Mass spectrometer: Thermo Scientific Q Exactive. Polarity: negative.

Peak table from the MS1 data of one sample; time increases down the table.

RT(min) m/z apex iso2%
5.95 784.787 1.4e5 -
5.95 352.732 1.3e5 -
5.95 144.973 1.3e5 -
5.95 552.876 1.0e5 -
5.95 240.952 8.8e4 -
5.95 688.809 7.9e4 -
5.95 453.896 7.3e4 -
5.95 356.922 6.8e4 -
5.95 257.942 6.7e4 -
5.95 436.906 6.3e4 -
5.95 940.806 5.9e4 -
5.95 650.871 4.1e4 -
5.96 354.924 2.9e5 -
5.96 550.878 2.8e5 -
5.96 256.947 1.8e5 -
5.96 258.964 1.6e5 -
5.96 139.975 1.1e5 -
5.96 355.919 1.0e5 -
5.96 552.895 9.1e4 -
5.96 353.160 8.6e4 -
5.96 842.829 8.4e4 -
5.96 844.827 6.3e4 -
5.96 128.072 5.9e4 -
5.97 356.941 3.8e5 -
5.97 648.855 2.2e5 -
5.97 158.057 2.1e5 -
5.97 212.957 1.4e5 -
5.97 230.923 1.1e5 -
5.97 328.900 8.9e4 -
5.97 187.001 6.9e4 -
5.97 884.763 6.6e4 -
5.98 159.052 3.3e5 -
5.98 158.924 2.9e5 -
5.98 312.932 2.0e5 -
5.98 137.996 1.9e5 -
5.98 588.833 1.2e5 -
5.98 353.156 1.2e5 -
5.98 412.957 1.0e5 -
5.98 172.985 1.0e5 -
5.98 650.853 9.7e4 -
5.98 338.929 9.2e4 -
5.98 436.946 6.6e4 -
5.98 145.968 6.4e4 -
5.99 254.837 2.0e5 -
5.99 171.006 1.0e5 -
5.99 590.832 6.4e4 -
6.00 158.924 3.2e5 -
6.00 101.061 1.2e5 -
6.00 338.969 1.2e5 -
6.00 161.045 1.0e5 -
6.00 647.879 9.5e4 -
6.00 786.786 6.9e4 -
6.00 214.049 6.7e4 -
6.00 228.064 5.8e4 -
6.00 160.995 4.4e4 -
6.01 119.017 3.1e5 -
6.01 159.054 2.4e5 -
6.01 392.880 1.8e5 -
6.01 157.930 1.6e5 -
6.01 396.979 8.7e4 -
6.01 337.974 7.9e4 -
6.02 147.068 1.6e5 -
6.02 311.938 7.3e4 -
6.02 181.091 5.5e4 -
6.02 206.942 4.7e4 -
6.03 121.039 3.4e5 -
6.03 94.030 7.6e4 -
6.03 394.878 5.3e4 -
6.04 157.015 1.5e5 -
6.04 72.009 8.9e4 -
6.04 141.070 8.8e4 -
6.04 157.032 6.9e4 -
6.04 156.935 4.2e4 -
6.05 126.905 2.3e5 -
6.05 254.838 6.0e4 -
6.05 223.028 5.9e4 -
6.05 150.056 5.0e4 -
6.05 148.951 4.5e4 -
6.06 346.260 7.1e4 -
6.06 221.030 6.0e4 -
6.06 180.957 5.9e4 -
6.06 166.051 5.6e4 -
6.06 180.066 5.2e4 -
6.06 224.165 5.1e4 -
6.06 112.004 4.7e4 -
6.06 234.150 4.1e4 -
6.07 147.068 1.8e5 -
6.07 95.025 1.7e5 -
6.07 135.045 1.6e5 -
6.07 177.040 1.5e5 -
6.07 168.067 8.1e4 -
6.07 237.061 7.3e4 -
6.07 110.036 6.6e4 -
6.07 352.213 6.3e4 -
6.07 191.056 5.8e4 -
6.07 207.051 5.7e4 -
6.07 417.322 4.5e4 -
6.07 301.000 4.3e4 -
6.07 225.015 4.1e4 -
6.08 150.002 2.0e5 -
6.08 158.925 1.4e5 -
6.08 322.124 1.3e5 -
6.08 108.046 1.3e5 -
6.08 124.040 1.1e5 -
6.08 105.955 1.1e5 -
6.08 136.040 1.0e5 -
6.08 197.049 9.7e4 -
6.08 156.963 9.6e4 -
6.08 266.187 6.5e4 -
6.08 215.051 6.2e4 -
6.08 191.108 5.9e4 -
6.08 168.030 5.7e4 -
6.08 206.067 4.9e4 -
6.08 247.181 4.6e4 -
6.08 139.051 4.4e4 -
6.08 253.144 4.4e4 -
6.08 129.019 4.2e4 -
6.08 148.062 1.8e5 -
6.08 162.077 1.8e5 -
6.08 103.957 1.8e5 -
6.08 235.181 1.5e5 -
6.08 88.040 1.1e5 -
6.08 211.134 1.0e5 -
6.08 87.020 7.5e4 -
6.08 146.046 6.8e4 -
6.08 296.901 6.5e4 -
6.08 115.015 5.9e4 -
6.08 492.855 5.8e4 -
6.08 222.098 5.7e4 -
6.08 79.957 5.3e4 -
6.08 590.813 4.1e4 -
6.09 236.971 1.5e5 -
6.09 281.108 1.2e5 -
6.09 107.994 9.1e4 -
6.09 492.836 4.9e4 -
6.09 182.138 4.4e4 -
6.09 180.030 4.3e4 -
6.09 82.041 4.1e4 -
6.11 183.005 1.1e5 -
6.11 106.024 9.1e4 -
6.11 119.017 4.2e5 -
6.11 241.156 2.4e5 -
6.11 294.903 2.1e5 -
6.11 119.076 1.8e5 -
6.11 141.070 8.2e4 -
6.11 116.935 5.8e4 -
6.11 232.975 5.1e4 -
6.11 234.158 4.4e4 -
6.12 118.993 2.5e5 -
6.12 394.859 6.1e4 -
6.12 350.869 4.1e4 -
6.13 181.134 2.8e5 -
6.13 127.897 1.8e5 -
6.13 114.936 1.3e5 -
6.13 284.267 8.9e4 -
6.13 102.020 6.2e4 -
6.14 125.899 3.8e5 -
6.14 245.043 2.0e5 -
6.14 135.030 1.4e5 -
6.14 105.019 9.1e4 -
6.14 236.861 7.6e4 -
6.14 148.952 6.4e4 -
6.14 171.066 6.1e4 -
6.14 334.838 5.2e4 -
6.14 117.955 5.0e4 -
6.14 228.160 4.6e4 -
6.14 111.947 4.6e4 -
6.15 134.865 4.3e5 -
6.15 117.019 3.5e5 -
6.15 134.866 2.9e5 -
6.15 96.970 2.2e5 -
6.15 136.863 2.0e5 -
6.15 161.944 1.3e5 -
6.15 160.949 1.3e5 -
6.15 159.066 8.1e4 -
6.15 252.892 6.3e4 -
6.15 180.923 4.3e4 -
6.16 242.176 2.9e5 -
6.16 119.077 2.5e5 -
6.16 137.024 2.0e5 -
6.16 165.019 1.5e5 -
6.16 202.026 1.5e5 -
6.16 278.929 1.3e5 -
6.16 174.992 1.2e5 -
6.16 145.050 1.1e5 -
6.16 106.986 1.1e5 -
6.16 106.025 9.4e4 -
6.16 90.028 8.7e4 -
6.16 376.906 8.0e4 -
6.16 155.874 8.0e4 -
6.16 136.862 6.1e4 -
6.16 146.908 5.9e4 -
6.16 99.926 4.7e4 -
6.16 220.887 4.7e4 -
6.16 143.915 4.1e4 -
6.17 157.087 3.7e5 -
6.17 156.928 3.2e5 -
6.17 165.040 1.3e5 -
6.17 294.960 1.2e5 -
6.17 256.236 1.1e5 -
